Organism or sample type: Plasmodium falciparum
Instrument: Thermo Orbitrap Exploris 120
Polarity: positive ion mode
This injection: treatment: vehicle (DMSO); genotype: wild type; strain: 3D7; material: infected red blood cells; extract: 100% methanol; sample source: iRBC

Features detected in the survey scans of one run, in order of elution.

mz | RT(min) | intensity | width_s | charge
230.175 | 17.90 | 4.4e5 | 16 | -
399.251 | 17.90 | 3.9e5 | 14 | -
112.087 | 17.90 | 2.9e5 | 89 | -
241.191 | 17.90 | 2.6e5 | 10 | -
228.173 | 17.92 | 1.6e6 | 38 | -
243.207 | 17.92 | 1.2e6 | 13 | -
114.091 | 17.92 | 9.7e5 | 20 | -
198.149 | 17.92 | 8.5e5 | 24 | -
365.207 | 17.92 | 7.0e5 | 18 | -
100.112 | 17.92 | 6.7e5 | 120 | -
250.180 | 17.92 | 6.6e5 | 9 | -
623.195 | 17.92 | 5.8e5 | 5 | -
627.598 | 17.92 | 5.7e5 | 8 | -
616.573 | 17.92 | 5.0e5 | 8 | -
678.517 | 17.92 | 4.4e5 | 9 | -
882.607 | 17.92 | 4.3e5 | 12 | -
212.165 | 17.92 | 4.2e5 | 18 | -
212.176 | 17.92 | 3.2e5 | 6 | -
173.128 | 17.92 | 2.3e5 | 16 | -
400.245 | 17.93 | 1.4e6 | 30 | -
396.332 | 17.93 | 1.0e6 | 23 | -
308.280 | 17.93 | 9.9e5 | 19 | -
194.154 | 17.93 | 7.6e5 | 16 | -
651.413 | 17.93 | 6.4e5 | 5 | -
676.027 | 17.93 | 5.9e5 | 8 | -
303.207 | 17.93 | 5.3e5 | 14 | -
172.133 | 17.93 | 4.4e5 | 20 | -
684.932 | 17.93 | 4.0e5 | 7 | -
371.327 | 17.93 | 3.7e5 | 11 | -
193.134 | 17.93 | 3.6e5 | 86 | -
384.221 | 17.93 | 3.2e5 | 16 | -
151.096 | 17.93 | 2.6e5 | 22 | -
679.542 | 17.95 | 1.3e6 | 7 | -
352.306 | 17.95 | 1.3e6 | 13 | -
340.273 | 17.95 | 1.1e6 | 28 | -
291.253 | 17.95 | 8.0e5 | 14 | -
340.271 | 17.95 | 7.6e5 | 16 | -
842.346 | 17.95 | 7.5e5 | 9 | 1
187.126 | 17.95 | 7.5e5 | 21 | -
222.112 | 17.95 | 6.0e5 | 91 | -
